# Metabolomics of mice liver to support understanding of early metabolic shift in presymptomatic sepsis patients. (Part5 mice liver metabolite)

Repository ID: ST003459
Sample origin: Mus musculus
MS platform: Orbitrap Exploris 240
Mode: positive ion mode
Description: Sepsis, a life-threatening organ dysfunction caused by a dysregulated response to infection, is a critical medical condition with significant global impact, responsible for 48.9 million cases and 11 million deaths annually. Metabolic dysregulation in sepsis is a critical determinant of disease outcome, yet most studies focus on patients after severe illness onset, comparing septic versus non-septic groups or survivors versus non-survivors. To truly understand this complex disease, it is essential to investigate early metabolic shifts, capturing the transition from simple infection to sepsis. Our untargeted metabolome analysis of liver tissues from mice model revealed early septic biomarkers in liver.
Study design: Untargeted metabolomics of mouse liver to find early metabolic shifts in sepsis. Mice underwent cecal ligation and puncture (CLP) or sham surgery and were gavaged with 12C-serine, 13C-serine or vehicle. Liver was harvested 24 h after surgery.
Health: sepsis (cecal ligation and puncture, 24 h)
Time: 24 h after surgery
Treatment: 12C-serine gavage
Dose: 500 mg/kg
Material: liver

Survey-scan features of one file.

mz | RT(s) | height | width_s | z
98.984 | 66 | 6.5e5 | 2 | -
261.037 | 66 | 4.4e5 | 5 | -
219.005 | 66 | 3.3e5 | 3 | -
142.026 | 66 | 2.6e5 | 3 | -
273.037 | 66 | 1.7e5 | 3 | -
237.016 | 66 | 1.5e5 | 3 | -
313.029 | 66 | 1.4e5 | 3 | -
161.128 | 67 | 9.8e5 | 3 | -
243.026 | 67 | 7.6e5 | 4 | -
213.098 | 67 | 7.0e5 | 2 | -
195.003 | 67 | 4.5e5 | 3 | -
185.960 | 67 | 3.2e5 | 2 | -
270.120 | 67 | 3.0e5 | 3 | -
109.028 | 67 | 2.8e5 | 3 | -
88.039 | 68 | 1.1e6 | 3 | -
148.004 | 68 | 1.0e6 | 3 | -
133.061 | 68 | 8.4e5 | 3 | -
163.978 | 68 | 8.2e5 | 3 | -
116.034 | 68 | 3.8e5 | 3 | -
157.074 | 68 | 3.4e5 | 3 | -
95.060 | 68 | 2.9e5 | 4 | -
74.024 | 68 | 2.8e5 | 3 | -
298.036 | 68 | 2.8e5 | 2 | -
191.139 | 68 | 2.7e5 | 3 | -
83.060 | 68 | 1.8e5 | 4 | -
117.959 | 68 | 8.8e5 | 3 | -
196.968 | 68 | 6.1e5 | 3 | -
275.172 | 68 | 3.1e5 | 3 | -
127.022 | 68 | 2.8e5 | 3 | -
262.140 | 68 | 2.3e5 | 4 | -
304.956 | 68 | 2.2e5 | 3 | -
197.952 | 68 | 1.9e5 | 3 | -
253.032 | 68 | 1.7e5 | 3 | -
331.070 | 68 | 1.4e5 | 3 | -
90.054 | 68 | 1.4e5 | 2 | -
86.096 | 69 | 1.5e6 | 3 | -
206.055 | 69 | 1.0e6 | 4 | -
185.071 | 69 | 6.8e5 | 3 | -
125.000 | 69 | 5.3e5 | 3 | -
283.998 | 69 | 2.8e5 | 3 | -
